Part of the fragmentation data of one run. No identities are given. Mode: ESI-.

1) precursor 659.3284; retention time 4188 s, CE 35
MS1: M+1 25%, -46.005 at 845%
317.182 20
347.164 18
369.367 20
425.288 35
436.875 25
527.136 19
556.051 31
561.611 32
565.310 52
575.483 42
579.380 55
586.149 28
595.748 19
613.086 49
615.077 100
618.149 18
627.393 41
641.185 59

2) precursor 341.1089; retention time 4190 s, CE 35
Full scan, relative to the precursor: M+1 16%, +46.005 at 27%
101.077 6
112.978 21
118.936 12
130.900 7
143.083 22
160.860 23
179.044 100
185.075 5
279.248 7
295.332 5
297.304 17
323.323 21
325.202 25

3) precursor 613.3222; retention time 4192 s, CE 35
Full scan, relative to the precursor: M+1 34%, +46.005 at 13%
595.314 100

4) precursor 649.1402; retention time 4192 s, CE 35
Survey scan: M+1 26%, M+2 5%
595.319 9
596.396 5
605.268 9
606.226 100
613.262 6
631.856 5

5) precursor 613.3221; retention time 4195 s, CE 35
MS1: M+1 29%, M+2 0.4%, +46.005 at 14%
211.148 4
595.315 100

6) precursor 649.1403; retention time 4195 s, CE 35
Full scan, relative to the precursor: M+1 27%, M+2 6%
359.046 5
546.304 8
553.438 5
588.075 9
595.423 10
596.390 8
604.129 10
605.690 55
606.371 100
613.215 11
614.110 6
631.452 7
632.193 6

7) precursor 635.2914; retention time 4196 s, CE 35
257.049 13
274.972 57
284.041 27
299.063 100
341.156 9
359.324 5
503.127 7
575.259 19
593.140 34
617.184 8

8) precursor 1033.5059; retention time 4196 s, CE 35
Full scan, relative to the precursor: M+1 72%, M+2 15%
291.235 16
293.245 6
309.124 100
564.297 5
565.391 8
587.266 16
659.282 6
723.203 6
757.197 6
837.628 4
949.434 6
969.573 4
987.717 4
1013.960 5
1015.353 22

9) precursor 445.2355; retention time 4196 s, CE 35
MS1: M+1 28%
277.234 100
401.249 4

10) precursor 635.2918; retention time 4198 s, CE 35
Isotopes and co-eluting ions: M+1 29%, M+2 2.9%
213.058 5
257.124 19
275.178 56
284.096 23
299.100 100
341.122 5
359.336 14
575.105 23
593.159 38

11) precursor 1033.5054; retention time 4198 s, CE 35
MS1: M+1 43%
309.001 100
433.395 5
563.385 12
564.232 4
565.026 9
603.247 8
616.236 4
627.285 15
703.822 9
872.333 5
971.486 10
989.414 15
999.591 5
1001.289 6
1015.395 21

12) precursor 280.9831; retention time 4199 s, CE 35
136.824 6
143.155 5
166.155 10
175.178 4
219.188 14
221.142 5
223.195 4
235.091 13
237.120 90
239.053 11
247.275 5
253.108 16
260.901 6
263.080 100
265.123 83

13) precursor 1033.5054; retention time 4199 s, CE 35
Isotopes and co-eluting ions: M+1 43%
309.000 100
310.178 33
702.857 6
703.965 12
828.450 10
904.432 6
905.812 6
972.441 20
987.791 9
1016.194 5

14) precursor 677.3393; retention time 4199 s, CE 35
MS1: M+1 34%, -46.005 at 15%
313.171 27
405.162 29
421.194 32
505.476 27
542.990 34
550.695 30
563.422 64
583.059 32
601.292 67
609.302 27
617.185 32
623.475 72
630.895 63
632.773 83
635.319 24
643.488 27
645.395 100
658.976 37

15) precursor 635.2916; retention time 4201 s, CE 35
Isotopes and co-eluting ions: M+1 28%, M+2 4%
180.937 5
213.126 8
257.147 11
258.077 20
275.034 68
276.133 46
283.918 15
285.108 25
299.155 91
300.115 100
309.968 6
360.356 16
504.383 6
576.251 17
590.810 7
594.352 30
618.522 17
620.749 8

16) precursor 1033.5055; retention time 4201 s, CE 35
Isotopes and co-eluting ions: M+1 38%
309.156 100
309.946 16
546.474 13
558.037 5
563.437 9
588.071 13
686.208 6
972.290 23
1014.139 5
1016.021 30

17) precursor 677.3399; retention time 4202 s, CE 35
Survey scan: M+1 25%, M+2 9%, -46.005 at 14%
313.306 19
341.100 23
399.277 16
414.176 33
440.236 33
494.274 25
495.128 24
497.282 44
505.251 23
543.165 37
569.601 16
593.050 28
601.270 100
609.042 25
623.482 75
631.338 37
633.507 41
657.073 19

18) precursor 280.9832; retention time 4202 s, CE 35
137.053 15
152.940 7
167.199 7
193.125 9
197.061 13
218.008 6
219.019 11
235.031 30
237.195 100
238.944 4
250.971 6
261.001 8
262.081 8
263.092 92
265.137 61

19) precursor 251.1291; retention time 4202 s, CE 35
111.974 100
112.927 78
137.092 9
189.118 11
191.143 7
193.115 23
207.176 8
223.075 10
233.142 51

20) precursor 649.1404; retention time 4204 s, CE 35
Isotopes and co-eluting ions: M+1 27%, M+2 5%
605.243 100

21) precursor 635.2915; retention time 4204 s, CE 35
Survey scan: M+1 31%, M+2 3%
181.108 7
257.194 20
258.172 7
275.012 100
276.058 43
284.060 16
285.028 15
299.141 65
300.142 51
359.249 14
360.161 9
433.039 5
475.386 4
504.089 7
505.199 5
576.213 12
590.069 9
594.231 27

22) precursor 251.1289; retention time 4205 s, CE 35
111.939 95
112.991 100
162.879 5
189.098 14
190.853 6
193.119 34
205.185 6
207.145 17
209.081 4
223.176 16
233.061 44

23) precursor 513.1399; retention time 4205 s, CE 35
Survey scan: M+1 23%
162.938 59
167.030 5
225.023 4
325.304 9
349.265 100
425.312 13
444.780 9
467.280 29
469.208 50
477.001 6
485.421 7
495.354 17

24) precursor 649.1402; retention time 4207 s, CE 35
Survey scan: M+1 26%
595.417 6
605.177 100

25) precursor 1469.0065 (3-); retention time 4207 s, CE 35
1299.250 22
1303.384 9
1308.787 11
1309.410 71
1323.753 22
1358.997 9
1365.047 16
1438.643 18
1439.372 20
1440.223 11
1444.578 100
1448.400 77
1449.094 20
1454.430 37
1848.227 14
1963.956 21
1964.881 10
1986.036 11

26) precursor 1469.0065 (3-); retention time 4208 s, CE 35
1299.642 16
1309.405 61
1324.076 29
1365.455 15
1409.560 7
1434.009 6
1434.985 7
1438.737 23
1440.418 14
1442.812 7
1444.522 55
1445.141 32
1448.829 100
1454.769 64
1848.388 14
1964.434 32
1965.405 8
1986.931 6

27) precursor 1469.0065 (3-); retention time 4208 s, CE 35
1299.726 11
1309.197 15
1309.857 59
1314.705 8
1324.236 15
1342.270 9
1365.722 17
1439.062 23
1440.257 22
1444.366 13
1445.127 92
1448.451 10
1449.119 100
1454.849 48
1848.980 11
1964.613 15
1965.353 13
1986.542 7

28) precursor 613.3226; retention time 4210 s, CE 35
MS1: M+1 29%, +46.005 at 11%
596.279 100

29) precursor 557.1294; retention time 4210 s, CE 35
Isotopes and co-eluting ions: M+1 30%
471.123 4
513.221 100

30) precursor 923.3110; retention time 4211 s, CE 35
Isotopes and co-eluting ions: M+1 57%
727.171 100
781.168 6
875.079 7
904.909 7

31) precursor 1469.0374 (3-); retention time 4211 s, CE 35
1299.450 16
1308.996 61
1309.644 22
1323.833 22
1342.231 7
1365.082 25
1434.449 11
1438.733 13
1439.672 16
1440.468 7
1442.640 5
1444.612 63
1448.453 100
1454.489 48
1610.168 7
1848.657 9
1963.894 19
1986.035 12

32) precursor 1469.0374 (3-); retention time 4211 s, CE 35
1299.487 16
1303.637 15
1308.962 22
1309.613 67
1324.091 20
1342.039 12
1365.492 17
1438.571 22
1439.583 27
1444.296 13
1444.910 75
1447.833 9
1448.842 100
1454.765 73
1848.480 10
1964.515 18
1965.245 9
1986.922 10

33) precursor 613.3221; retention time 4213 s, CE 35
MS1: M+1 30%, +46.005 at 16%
360.423 4
570.280 5
596.368 100

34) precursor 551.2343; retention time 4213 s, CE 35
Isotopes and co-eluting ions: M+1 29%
161.012 5
181.070 4
213.125 5
257.104 30
273.085 4
290.117 8
291.136 38
309.179 100
343.139 7
421.244 10
455.240 9
473.159 10
507.195 16
517.051 6
531.152 5
532.910 8

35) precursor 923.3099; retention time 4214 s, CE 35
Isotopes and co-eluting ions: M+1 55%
727.100 100
781.076 6
875.142 9
905.071 12

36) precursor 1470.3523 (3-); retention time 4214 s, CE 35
1299.641 10
1303.841 17
1309.230 13
1309.852 84
1324.457 25
1342.695 8
1365.634 20
1434.755 9
1439.047 31
1440.584 13
1442.929 10
1445.103 100
1448.492 14
1449.168 92
1454.987 77
1848.763 15
1964.517 12
1965.366 20

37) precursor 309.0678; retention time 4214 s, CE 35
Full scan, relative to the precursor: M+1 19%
129.012 9
145.139 11
161.020 11
179.006 7
181.080 4
213.101 8
228.993 13
257.095 97
265.242 6
275.044 100
291.216 64
294.191 6

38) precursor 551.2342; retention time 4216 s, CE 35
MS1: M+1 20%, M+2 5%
213.138 8
257.064 52
275.222 8
291.068 48
309.202 100
317.152 6
343.179 8
385.262 4
473.523 8
499.268 8
507.272 15
517.280 11
533.252 11

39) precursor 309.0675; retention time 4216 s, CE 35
129.093 9
144.991 11
161.028 10
179.095 8
180.992 8
213.142 5
229.250 9
257.122 93
275.172 100
291.026 77

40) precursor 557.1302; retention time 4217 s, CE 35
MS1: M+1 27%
513.112 100
535.231 5

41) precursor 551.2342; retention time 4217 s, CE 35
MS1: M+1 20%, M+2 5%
160.994 7
181.085 7
257.096 34
258.045 27
291.122 52
292.080 60
309.267 100
310.161 33
318.269 7
351.108 9
454.803 12
500.342 7
505.568 8
507.931 46
509.022 7
517.249 6
533.273 10
534.338 13

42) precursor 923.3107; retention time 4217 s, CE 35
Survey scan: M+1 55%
552.308 7
726.435 9
727.428 40
728.228 100
781.917 6
905.935 13

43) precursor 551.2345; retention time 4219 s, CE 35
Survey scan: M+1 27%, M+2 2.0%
246.938 9
257.063 30
258.116 21
275.195 12
291.075 27
292.155 35
309.077 100
310.015 64
343.163 6
441.721 9
456.164 14
474.394 8
492.076 8
500.481 8
507.784 9
517.392 7
533.284 9
534.451 12

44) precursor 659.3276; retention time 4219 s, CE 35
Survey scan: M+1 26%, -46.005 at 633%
255.053 19
257.286 14
273.150 14
317.226 19
415.244 31
421.089 15
541.027 28
564.718 21
565.331 100
574.850 18
579.394 22
595.503 63
613.095 49
614.954 48
627.282 33
629.171 19
631.139 37
640.969 25

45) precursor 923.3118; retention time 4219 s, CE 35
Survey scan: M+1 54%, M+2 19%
727.133 45
728.243 100
782.218 8
876.126 10
905.977 9

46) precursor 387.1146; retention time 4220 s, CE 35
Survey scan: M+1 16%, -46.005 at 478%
160.835 4
183.153 7
327.147 28
341.082 100
343.003 10
345.233 16
368.670 8
369.402 17
371.269 14

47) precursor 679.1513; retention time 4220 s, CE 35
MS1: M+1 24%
391.210 9
563.272 6
632.899 9
635.188 100
641.857 4

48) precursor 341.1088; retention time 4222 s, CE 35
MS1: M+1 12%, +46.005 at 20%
112.915 21
118.929 16
130.924 9
143.060 20
161.016 22
178.991 100
297.199 8
323.294 21
325.263 8

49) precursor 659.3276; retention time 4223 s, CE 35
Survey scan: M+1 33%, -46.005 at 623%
258.890 12
467.098 10
479.737 7
515.225 10
517.192 11
525.456 12
561.303 10
565.221 69
569.066 11
574.896 25
583.291 9
586.907 7
587.710 8
595.208 53
603.292 8
613.235 100
627.282 10
641.245 45

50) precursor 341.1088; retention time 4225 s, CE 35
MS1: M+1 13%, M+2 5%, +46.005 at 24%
100.941 6
112.987 21
118.960 14
143.066 23
160.930 20
178.940 100
279.262 5
297.182 9
322.144 5
323.330 35
325.244 11

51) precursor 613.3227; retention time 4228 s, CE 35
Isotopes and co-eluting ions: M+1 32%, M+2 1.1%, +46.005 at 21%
211.100 4
359.301 6
447.209 7
595.351 100

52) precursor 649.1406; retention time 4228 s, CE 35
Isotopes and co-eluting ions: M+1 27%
257.016 9
275.110 9
397.135 15
415.197 6
473.493 7
495.664 4
578.092 5
587.486 6
595.288 11
604.529 6
606.161 100
631.167 13

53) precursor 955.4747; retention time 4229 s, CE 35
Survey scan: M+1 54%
277.248 8
309.228 10
327.257 24
353.144 8
527.283 5
545.339 27
823.155 9
823.779 5
849.427 58
866.545 4
867.313 80
868.505 4
911.366 19
937.371 100

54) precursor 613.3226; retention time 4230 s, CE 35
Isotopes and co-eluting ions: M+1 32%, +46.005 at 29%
211.204 5
359.335 5
595.326 100

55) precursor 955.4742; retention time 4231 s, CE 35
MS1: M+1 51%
309.297 9
327.147 16
527.142 5
545.329 22
571.193 5
677.212 8
695.303 5
823.369 9
849.342 52
867.420 100
893.539 6
911.370 22
937.416 74

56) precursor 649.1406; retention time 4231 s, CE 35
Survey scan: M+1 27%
256.977 11
275.154 43
276.208 5
373.227 8
397.067 10
473.429 8
587.606 20
589.353 6
595.272 7
605.577 13
606.296 100
613.281 7
631.279 5
632.427 5

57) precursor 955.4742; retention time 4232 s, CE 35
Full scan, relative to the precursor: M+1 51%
309.320 8
327.164 20
328.201 11
545.283 20
546.339 22
589.419 6
677.592 8
824.305 10
836.468 6
849.654 12
850.343 68
867.494 9
868.381 91
894.448 10
912.428 22
937.873 19
938.521 100
939.529 6

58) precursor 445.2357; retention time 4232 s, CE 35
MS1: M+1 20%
277.312 100
380.995 5

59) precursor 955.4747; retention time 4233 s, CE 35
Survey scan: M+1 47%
309.217 13
310.236 7
327.308 22
328.267 11
545.241 15
546.259 18
824.443 10
849.712 15
850.468 59
867.425 15
868.387 100
894.316 10
911.977 7
912.613 15
937.822 22
938.425 79

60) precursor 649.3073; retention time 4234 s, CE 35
275.182 9
605.266 100

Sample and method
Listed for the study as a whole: Petroselinum crispum, blank sample
MS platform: LTQ-FT (Thermo Fisher Scientific)
Sample: organism: Petroselinum crispum; tissue: shoot; cultivar: Paramount; treatment: greenhouse grown, 15N labeled
Title: LC-MS analysis of parsley
